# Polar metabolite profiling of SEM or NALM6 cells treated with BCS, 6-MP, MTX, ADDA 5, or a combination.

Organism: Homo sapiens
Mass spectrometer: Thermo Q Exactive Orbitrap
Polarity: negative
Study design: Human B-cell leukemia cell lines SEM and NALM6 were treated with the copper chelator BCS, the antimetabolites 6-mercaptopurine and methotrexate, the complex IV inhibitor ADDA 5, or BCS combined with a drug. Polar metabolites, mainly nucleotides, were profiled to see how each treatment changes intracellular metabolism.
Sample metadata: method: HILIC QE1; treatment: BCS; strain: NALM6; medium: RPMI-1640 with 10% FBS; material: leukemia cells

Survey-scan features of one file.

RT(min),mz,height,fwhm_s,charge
2.13,330.056,6.2e5,10,-
2.13,223.134,5.8e5,8,-
2.13,582.343,5.8e5,6,1
2.13,376.974,5.7e5,3,-
2.13,413.065,5.7e5,8,1
2.13,140.018,5.4e5,6,-
2.13,448.308,5.4e5,6,1
2.13,793.544,5.3e5,6,-
2.13,389.128,5.1e5,8,-
2.13,401.111,4.9e5,6,-
2.13,249.033,4.8e5,6,-
2.13,329.126,4.7e5,8,-
2.13,177.092,4.6e5,10,-
2.13,253.145,4.6e5,10,-
2.13,187.134,4.4e5,6,-
2.13,225.150,4.3e5,5,-
2.13,227.129,4.2e5,9,-
2.13,229.977,4.0e5,8,-
2.15,269.105,8.7e5,8,-
2.16,820.573,2.8e6,10,1
2.16,80.965,2.0e6,10,-
2.16,763.562,1.1e6,10,-
2.16,764.525,7.3e5,10,-
2.16,818.557,7.3e5,10,-
2.16,847.591,6.4e5,10,1
2.16,843.559,5.1e5,10,-
2.16,750.545,4.9e5,8,-
2.18,448.083,1.0e6,8,-
2.19,378.023,5.3e6,7,-
2.19,212.075,1.7e6,14,-
2.19,239.546,9.8e5,3,-
2.19,479.092,9.3e5,5,1
2.19,299.115,8.2e5,7,-
2.19,317.044,8.0e5,7,-
2.19,556.327,7.9e5,6,-
2.19,314.061,6.6e5,5,-
2.19,185.118,5.9e5,11,-
2.19,433.099,5.3e5,8,-
2.19,344.027,4.6e5,6,-
2.19,318.968,4.6e5,8,-
2.19,304.022,4.5e5,7,-
2.19,366.063,4.3e5,8,-
2.19,869.576,4.1e5,8,-
2.19,433.029,4.1e5,7,1
2.21,272.051,6.1e6,7,1
2.21,254.052,5.4e6,5,1
2.21,151.010,5.0e6,10,1
2.21,228.161,4.2e6,5,1
2.21,284.050,3.4e6,8,1
2.21,123.015,3.2e6,11,-
2.21,409.047,3.0e6,5,1
2.21,150.002,2.8e6,11,-
2.21,129.092,2.7e6,10,-
2.21,212.012,2.7e6,10,-
2.21,254.023,2.3e6,6,1
2.21,288.045,1.9e6,10,1
2.21,106.041,1.9e6,13,-
2.21,120.999,1.8e6,10,-
2.21,693.110,1.8e6,6,1
2.21,277.083,1.7e6,9,1
2.21,318.056,1.6e6,8,1
2.21,152.018,1.4e6,10,-
2.21,185.969,1.3e6,16,-
2.21,165.031,1.3e6,18,-
2.21,429.088,1.3e6,8,1
2.21,177.067,1.1e6,10,-
2.21,249.088,9.8e5,8,-
2.21,214.009,9.6e5,10,-
2.21,167.038,9.0e5,8,-
2.21,534.084,8.1e5,8,-
2.21,136.023,7.6e5,8,-
2.21,582.095,7.6e5,8,1
2.21,240.078,6.2e5,6,-
2.21,443.039,6.0e5,6,-
2.21,137.007,5.6e5,10,-
2.21,282.021,5.5e5,4,-
2.21,289.932,5.3e5,5,-
2.21,528.038,4.9e5,6,-
2.21,425.042,4.7e5,4,-
2.21,297.171,4.2e5,5,-
2.24,197.996,4.6e6,8,-
2.24,154.006,1.8e6,6,-
2.24,199.994,1.4e6,6,-
2.24,149.010,7.6e5,6,-
2.27,165.041,5.8e6,10,-
2.27,381.002,5.1e6,3,1
2.27,323.035,4.8e6,5,1
2.27,458.068,3.9e6,3,1
2.27,584.111,3.2e6,3,1
2.27,164.059,3.2e6,6,-
2.27,362.046,3.0e6,7,1
2.27,348.066,2.9e6,3,1
2.27,171.103,2.6e6,11,-
2.27,260.050,2.6e6,5,1
2.27,526.166,2.4e6,4,1
2.27,312.055,2.2e6,3,1
2.27,232.073,2.2e6,3,-
2.27,400.062,2.0e6,3,1
2.27,366.023,2.0e6,6,1
2.27,547.955,1.9e6,2,1
2.27,527.035,1.9e6,6,-
2.27,214.145,1.8e6,6,-
2.27,430.072,1.7e6,3,1
2.27,163.077,1.7e6,6,-
2.27,260.029,1.7e6,5,2
2.27,381.982,1.6e6,8,-
2.27,267.063,1.5e6,3,-
2.27,471.993,1.5e6,4,1
2.27,438.992,1.5e6,7,-
2.27,428.003,1.5e6,3,1
2.27,204.078,1.5e6,6,-
2.27,279.045,1.5e6,6,-
2.27,304.040,1.4e6,5,-
2.27,393.982,1.3e6,7,-
2.27,276.012,1.2e6,3,2
2.27,504.073,1.2e6,3,1
2.27,386.083,1.1e6,3,-
2.27,520.068,1.1e6,3,1
2.27,428.056,1.1e6,3,-
2.27,338.100,1.1e6,5,-
2.27,414.078,1.0e6,3,-
2.27,300.045,1.0e6,3,-
2.27,255.061,9.9e5,8,-
2.27,246.089,9.6e5,3,-
2.27,661.057,9.5e5,2,-
2.27,241.145,8.9e5,3,-
2.27,505.122,8.0e5,2,-
2.27,295.899,7.7e5,4,-
2.27,237.088,7.6e5,10,-
2.27,232.044,7.5e5,3,-
2.27,543.030,7.2e5,6,-
2.27,392.056,7.1e5,8,-
2.27,550.079,7.0e5,3,-
2.27,159.103,6.9e5,10,-
2.27,224.039,6.8e5,6,-
2.27,321.073,6.7e5,5,-
2.27,353.007,6.6e5,4,-
2.27,183.103,6.4e5,8,-
2.27,207.078,6.4e5,14,-
2.27,170.986,6.3e5,6,-
2.27,403.127,6.2e5,4,-
2.27,231.975,6.0e5,3,-
2.27,256.156,5.9e5,5,-
2.27,237.125,5.9e5,7,-
2.27,600.106,5.9e5,2,1
2.27,268.066,5.6e5,3,-
2.27,614.122,5.6e5,4,-
2.27,315.110,5.5e5,3,-
2.27,277.010,5.5e5,4,-
2.27,529.050,5.3e5,4,-
2.27,522.084,5.3e5,4,-
2.27,421.018,5.2e5,3,-
2.27,550.114,5.1e5,2,-
2.27,228.078,5.0e5,3,-
2.27,296.024,5.0e5,4,-
2.27,445.083,5.0e5,4,-
2.27,167.017,4.8e5,16,-
2.27,351.004,4.8e5,5,-
2.27,289.120,4.7e5,3,-
2.27,398.005,4.7e5,2,-
2.27,243.160,4.6e5,3,-
2.27,226.182,4.4e5,4,-
2.27,287.050,4.2e5,4,-
2.27,412.974,4.1e5,6,-
2.27,241.085,4.1e5,3,-
2.27,327.056,4.0e5,8,-
2.29,157.087,8.3e5,13,-
2.32,115.004,1.1e6,24,-
2.32,519.071,9.3e5,5,-
2.38,137.036,6.6e6,16,1
2.38,109.041,5.6e6,16,1
2.38,135.062,5.2e6,13,-
2.38,122.025,5.1e6,18,1
2.38,253.047,5.0e6,3,1
2.38,135.052,4.2e6,10,-
2.38,126.996,4.1e6,6,-
2.38,135.052,4.1e6,11,-
2.38,105.046,3.9e6,16,-
2.38,134.049,3.2e6,13,-
2.38,167.046,3.2e6,16,1
2.38,106.017,3.1e6,16,-
2.38,153.023,2.9e6,6,-
2.38,123.057,2.7e6,16,-
2.38,135.061,2.7e6,16,-
2.38,491.107,2.6e6,3,1
2.38,112.041,2.5e6,16,-
2.38,176.036,2.4e6,6,-
2.38,94.030,2.1e6,16,-
2.38,95.025,2.0e6,16,-
2.38,135.064,2.0e6,11,-
2.38,93.046,1.8e6,16,-
2.38,123.020,1.8e6,16,1
2.38,128.993,1.7e6,5,-
2.38,129.056,1.5e6,14,-
2.38,137.061,1.4e6,13,-
2.38,517.978,1.3e6,3,1
2.38,140.035,1.3e6,16,-
2.38,139.051,1.3e6,18,-
2.38,117.046,1.2e6,16,-
2.38,119.025,1.0e6,16,-
